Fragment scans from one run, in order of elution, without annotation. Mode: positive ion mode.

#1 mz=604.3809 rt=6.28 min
strong (>30%): 604.383 602.367
medium (5-30%): 548.319 309.263
weak (<5%): 550.317 549.319 546.305 492.245 490.224 474.241 183.128 144.050

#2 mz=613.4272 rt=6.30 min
strong (>30%): 613.429
medium (5-30%): 255.218
weak (<5%): 558.024

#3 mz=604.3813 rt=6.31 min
strong (>30%): 604.380 602.365
medium (5-30%): 548.314 546.299 309.269
weak (<5%): 559.023 547.298

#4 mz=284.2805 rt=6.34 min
strong (>30%): 284.279
medium (5-30%): 116.076 102.057
weak (<5%): 200.181 130.097 97.067 88.040

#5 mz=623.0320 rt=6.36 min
strong (>30%): 623.031 558.016 540.004 477.985
medium (5-30%): 541.007 475.990 457.979 455.982 415.966 413.970 393.963 373.958 353.945 351.950 331.943 289.930 269.923
weak (<5%): 411.976 395.960 349.955 333.939 329.946 311.935 291.927 290.914 287.934

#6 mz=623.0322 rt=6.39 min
strong (>30%): 623.031 558.014 540.004 477.984
medium (5-30%): 541.005 475.989 457.977 455.981 415.966 413.969 395.958 393.963 351.950 331.943 290.914 289.929 269.921
weak (<5%): 478.974 391.969 373.955 353.945 349.955 333.939 329.946 291.926 287.934 274.917 125.961

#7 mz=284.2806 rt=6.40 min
strong (>30%): 284.280
medium (5-30%): 130.094 102.058
weak (<5%): 161.054 134.069 93.035 88.039

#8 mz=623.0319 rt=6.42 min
strong (>30%): 623.032 558.015 540.004 477.985
medium (5-30%): 541.007 475.990 457.978 455.982 415.966 413.970 393.963 351.950 331.942 290.913 289.930 125.961
weak (<5%): 478.984 395.958 391.966 373.956 353.947 349.952 333.939 329.947 291.924 287.933 269.922 247.917

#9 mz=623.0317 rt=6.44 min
strong (>30%): 623.032 558.015 540.004 477.985
medium (5-30%): 541.008 475.989 457.978 455.983 415.965 413.970 395.959 393.962 353.945 351.950 331.942 289.929
weak (<5%): 559.015 478.984 373.954 349.954 333.939 329.946 311.936 291.926 290.912 287.933 269.921 125.962

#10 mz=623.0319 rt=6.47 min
strong (>30%): 623.032 558.015 540.004 477.985
medium (5-30%): 541.006 475.990 457.978 455.982 415.966 413.970 393.963 353.945 351.950 331.942 329.946 289.929 269.923
weak (<5%): 559.017 478.986 395.958 373.957 352.936 311.934 291.925 290.913 287.934 274.918 125.962

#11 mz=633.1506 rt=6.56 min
strong (>30%): 633.151
medium (5-30%): 361.015 357.057 356.060 355.060 301.046 300.050 299.052 286.994 284.994 225.025 224.045 223.045
weak (<5%): 631.451 375.081 373.092 371.099 359.057 359.016 358.057 341.003 285.997 282.039 268.975 227.019 226.037 149.019 73.009

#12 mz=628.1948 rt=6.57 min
strong (>30%): 356.061 355.059 299.047 284.995 225.024 223.044
medium (5-30%): 625.033 429.079 372.092 371.090 361.014 360.020 359.020 357.057 341.006 303.008 301.048 300.048 286.994 285.997 281.037 268.964 266.981 226.024 224.044 167.031 149.016 73.008

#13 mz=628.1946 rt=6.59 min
strong (>30%): 356.060 355.060 299.048 284.995 225.023 223.044
medium (5-30%): 625.034 430.080 429.078 372.090 371.091 360.022 359.017 358.060 357.056 341.005 301.046 300.050 286.992 285.995 281.037 266.982 227.021 226.023 224.045 167.030 149.017 73.009

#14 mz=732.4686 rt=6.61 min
strong (>30%): 732.469
medium (5-30%): 730.453 676.403
weak (<5%): 729.999 729.504 729.429 729.003 677.412 675.397 674.392 644.015 620.335 299.244 194.982

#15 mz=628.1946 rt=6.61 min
strong (>30%): 359.019 356.060 355.060 299.050 284.995 225.022 223.044
medium (5-30%): 625.042 373.080 371.095 360.017 357.056 341.008 303.008 301.045 300.048 286.997 285.995 282.038 281.039 268.982 267.987 266.981 226.026 224.048 167.029 149.018 73.008

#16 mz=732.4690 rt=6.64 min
strong (>30%): 732.468 730.457
medium (5-30%): 676.403
weak (<5%): 728.989 678.417 677.405 675.398 674.389 630.394 602.334 194.978 151.046

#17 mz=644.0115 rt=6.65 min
strong (>30%): 642.424
medium (5-30%): 284.250 283.249 255.218
weak (<5%): 640.581 311.282

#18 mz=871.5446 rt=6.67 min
strong (>30%): 871.544
medium (5-30%): 657.350 617.315
weak (<5%): 658.355 618.323 507.438 365.099 347.090 312.254 311.243 271.210 162.882

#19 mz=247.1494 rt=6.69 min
strong (>30%): 124.057
medium (5-30%): 165.089 154.047 148.060 120.052 107.028 98.026
weak (<5%): 172.090 153.036 149.068 83.024 70.026

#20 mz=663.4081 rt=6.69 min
strong (>30%): 663.411
medium (5-30%): 607.345 524.471 523.470
weak (<5%): 661.529 622.031 608.354 533.273 525.477 495.263 313.259 311.285 283.251 151.121 137.103 136.032 123.088 109.070 95.051

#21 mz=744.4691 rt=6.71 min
strong (>30%): 744.467
medium (5-30%): 688.404 194.980
weak (<5%): 689.400 632.339 551.490

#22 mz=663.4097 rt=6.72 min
strong (>30%): 663.409
medium (5-30%): 607.344 523.469
weak (<5%): 609.349 608.348 551.282 533.271 525.471 524.473 495.436 495.261 407.230 311.282 279.142 136.034 97.065 85.067

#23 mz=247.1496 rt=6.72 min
strong (>30%): 124.057
medium (5-30%): 165.086 154.048 148.061 120.051 107.027 98.026
weak (<5%): 189.090 172.088 153.038 125.057 108.032 103.023 83.026

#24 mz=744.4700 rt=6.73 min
strong (>30%): 744.468
medium (5-30%): 688.403 194.981
weak (<5%): 742.494 690.420 689.416 551.513 413.265 390.243 243.122 236.926

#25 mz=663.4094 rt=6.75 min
strong (>30%): 663.409
medium (5-30%): 607.343 523.468
weak (<5%): 609.346 608.344 551.279 533.270 524.475 495.266 439.198 407.231 299.242 279.141 151.045 136.033 111.086

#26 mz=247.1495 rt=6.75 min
strong (>30%): 124.057
medium (5-30%): 165.087 154.047 148.061 120.049 107.027
weak (<5%): 189.091 172.085 153.043 149.061

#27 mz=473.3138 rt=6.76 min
strong (>30%): 361.183 305.117 249.051
medium (5-30%): 417.244 362.186 307.095 306.123 250.054
weak (<5%): 473.314 471.317 418.252 363.197 363.159 251.040 70.026

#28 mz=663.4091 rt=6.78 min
strong (>30%): 663.410
medium (5-30%): 607.345 524.474 523.469
weak (<5%): 660.528 608.347 551.321 534.279 533.276 525.474 521.316 505.421 496.274 495.267 439.199 407.238 311.282 283.247 280.147 279.141 211.185 165.067 152.052 151.046 136.032 97.069 85.065

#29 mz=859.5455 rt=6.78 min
strong (>30%): 859.543
medium (5-30%): 617.313
weak (<5%): 659.368 646.363 645.348 631.317 618.312 603.297 300.250 271.210 145.022 133.057

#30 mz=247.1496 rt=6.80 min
strong (>30%): 124.056
medium (5-30%): 165.089 154.047 148.060 120.049 107.028
weak (<5%): 189.091 172.088 125.062 98.025 83.025 70.027

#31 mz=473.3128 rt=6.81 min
strong (>30%): 361.182 305.118
medium (5-30%): 470.313 417.249 363.160 362.186 347.170 307.098 306.120 251.029 250.059 249.050 170.991

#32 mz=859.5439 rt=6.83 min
strong (>30%): 859.543
medium (5-30%): 617.315
weak (<5%): 659.354 645.349 631.321 618.317 603.294 311.246 299.237 283.003 257.194

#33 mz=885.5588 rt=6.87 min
strong (>30%): 885.558
medium (5-30%): 631.331
weak (<5%): 632.335 617.327 325.270 286.225 271.205

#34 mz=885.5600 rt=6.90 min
strong (>30%): 885.559
medium (5-30%): 631.335
weak (<5%): 671.367 657.335 632.329 311.244 284.799 271.213

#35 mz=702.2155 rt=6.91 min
strong (>30%): 359.019 356.060 355.059 299.049 223.044
medium (5-30%): 431.084 430.083 429.083 373.075 372.093 371.093 361.018 360.018 357.059 341.008 301.047 300.049 297.067 286.993 285.997 284.996 281.038 266.984 225.025 224.044 207.010 167.031 149.019

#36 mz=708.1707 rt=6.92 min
strong (>30%): 708.173
medium (5-30%): 362.017 361.015 360.021 358.057 357.057 356.059 355.061 301.045 299.050 284.995
weak (<5%): 537.485 432.080 431.084 374.082 359.054 359.019 343.001 300.047 287.992 286.988 285.995 227.020 225.043 225.023 224.048 223.046 73.010

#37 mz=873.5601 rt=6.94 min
strong (>30%): 873.559
weak (<5%): 871.539 673.370 660.365 659.364 645.349 632.335 631.330 618.311 617.310 603.302 510.448 509.450 313.264 299.245 286.228 285.231 271.208 145.022 127.009

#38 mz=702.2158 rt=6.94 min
strong (>30%): 359.018 356.060 355.059 299.049 284.996 223.044
medium (5-30%): 445.110 430.081 429.084 372.094 371.092 361.020 360.018 357.058 341.006 301.048 300.049 297.069 286.992 285.997 281.038 266.984 225.025 224.045 207.011 167.030 149.017 73.008

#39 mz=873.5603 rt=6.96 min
strong (>30%): 873.560
medium (5-30%): 617.314
weak (<5%): 660.377 659.358 646.343 645.347 632.330 631.331 618.324 603.301 510.456 509.454 405.123 314.266 313.258 299.247 271.213 84.993

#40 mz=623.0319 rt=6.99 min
strong (>30%): 623.032 540.004 477.985
medium (5-30%): 558.015 541.006 475.988 457.978 455.981 415.964 413.969 393.963 353.945 351.950 331.943 289.930
weak (<5%): 411.973 395.959 373.955 333.938 329.946 311.934 309.940 291.924 290.914 287.934 269.922 125.962

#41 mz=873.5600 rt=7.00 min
strong (>30%): 873.560
medium (5-30%): 617.314
weak (<5%): 660.365 659.361 646.360 645.345 632.332 631.330 618.319 510.454 314.269 313.261 299.240

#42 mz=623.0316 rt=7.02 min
strong (>30%): 623.032 558.015 540.004 477.985
medium (5-30%): 541.006 475.989 457.978 455.981 415.966 413.970 393.963 353.946 351.951 331.943 289.929
weak (<5%): 395.958 373.955 352.933 349.954 333.939 329.948 311.936 309.939 291.925 290.915 287.935 269.921 125.962

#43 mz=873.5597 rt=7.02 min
strong (>30%): 873.560
medium (5-30%): 617.317
weak (<5%): 660.350 659.369 645.352 631.332 618.318 510.464 314.262 313.262 311.245 299.245 272.217 271.210 194.976 145.021

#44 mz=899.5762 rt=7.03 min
strong (>30%): 899.575
medium (5-30%): 645.345
weak (<5%): 658.346 657.347 646.349 631.328 537.483 536.471 365.094 347.087 311.243 300.247 299.243 145.023

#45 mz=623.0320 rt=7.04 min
strong (>30%): 623.031 558.016 540.004 477.985
medium (5-30%): 541.006 475.989 457.977 455.982 415.965 413.969 393.962 351.951 331.942 289.929 269.921
weak (<5%): 478.981 395.959 373.956 353.946 352.936 333.938 311.935 309.938 291.925 290.913 287.933 125.962

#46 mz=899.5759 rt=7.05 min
strong (>30%): 899.576
medium (5-30%): 645.349
weak (<5%): 659.352 657.346 646.349 537.467 536.473 405.130 312.244 311.248 300.253 299.244

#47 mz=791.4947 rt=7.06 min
strong (>30%): 791.496
medium (5-30%): 735.430
weak (<5%): 737.435 736.430 679.367 661.358 171.042

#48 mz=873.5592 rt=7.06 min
strong (>30%): 873.559
medium (5-30%): 617.311
weak (<5%): 659.371 646.344 645.347 632.336 631.333 618.315 511.476 510.455 509.470 284.004 272.212 271.213 211.186

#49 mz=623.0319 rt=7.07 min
strong (>30%): 623.032 558.015 540.004 477.986
medium (5-30%): 541.006 475.990 457.980 455.982 415.966 413.971 393.963 351.951 331.943 289.929
weak (<5%): 559.017 478.982 395.959 373.955 353.946 349.956 333.938 329.948 311.934 291.926 290.914 287.934 269.924 125.962

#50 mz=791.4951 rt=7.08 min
strong (>30%): 791.496
medium (5-30%): 735.427
weak (<5%): 737.429 736.433 679.371 661.361 171.038

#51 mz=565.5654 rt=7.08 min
strong (>30%): 310.299 282.265
medium (5-30%): 563.426 327.325 311.299 309.312 299.292 283.267 281.280
weak (<5%): 565.564 328.329 312.309 300.296 299.242 284.281

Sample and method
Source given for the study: Skin microbe isolates
MS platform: impact HD
Run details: medium: TSB; setting: human skin isolate; material: culture extract of skin isolate; extract: SPE HLB, 100% MeOH elution
Data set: Human Skin Microbiome Isolates
